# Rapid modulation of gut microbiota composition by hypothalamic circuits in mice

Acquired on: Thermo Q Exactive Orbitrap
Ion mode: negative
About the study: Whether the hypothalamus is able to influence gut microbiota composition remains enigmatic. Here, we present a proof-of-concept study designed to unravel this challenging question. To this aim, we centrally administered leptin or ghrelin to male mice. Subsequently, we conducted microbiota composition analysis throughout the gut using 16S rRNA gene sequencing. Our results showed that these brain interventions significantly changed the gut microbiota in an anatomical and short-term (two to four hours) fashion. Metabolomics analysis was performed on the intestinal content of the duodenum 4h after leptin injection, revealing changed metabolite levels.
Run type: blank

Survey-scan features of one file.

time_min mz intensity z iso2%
15.97 195.052 8.6e4 - -
15.97 170.834 5.9e4 - -
15.97 115.005 5.5e4 - -
15.97 192.068 5.3e4 - -
15.97 186.865 5.0e4 - -
15.97 187.098 4.6e4 - -
15.97 62.985 3.4e4 - -
15.97 172.942 3.1e4 - -
16.02 187.873 4.3e4 - -
16.02 195.856 2.8e4 - -
16.02 201.125 2.6e4 - -
16.08 450.286 4.7e4 - -
16.13 228.999 1.5e5 - -
16.18 375.275 4.5e4 - -
16.18 216.885 2.8e4 - -
16.24 90.991 1.0e5 - -
16.24 134.001 4.1e4 - -
16.24 232.932 2.7e4 - -
16.29 163.075 4.1e4 - -
16.34 214.954 5.2e4 - -
16.34 228.904 3.5e4 - -
16.34 281.924 3.2e4 - -
16.40 91.026 1.3e5 - -
16.40 265.876 3.1e4 - -
16.45 142.983 5.1e4 - -
16.45 144.031 4.9e4 - -
16.50 211.914 8.1e4 - -
16.50 181.948 3.7e4 - -
16.56 137.026 5.4e4 - -
16.56 248.887 5.0e4 - -
16.56 182.897 4.3e4 - -
16.56 126.021 3.5e4 - -
16.56 82.947 3.3e4 - -
16.56 306.919 2.6e4 - -
16.61 182.998 1.1e5 - -
16.61 303.233 7.8e4 - -
16.61 299.919 2.9e4 - -
16.66 88.989 4.4e4 - -
16.66 142.997 3.6e4 - -
16.66 157.972 3.1e4 - -
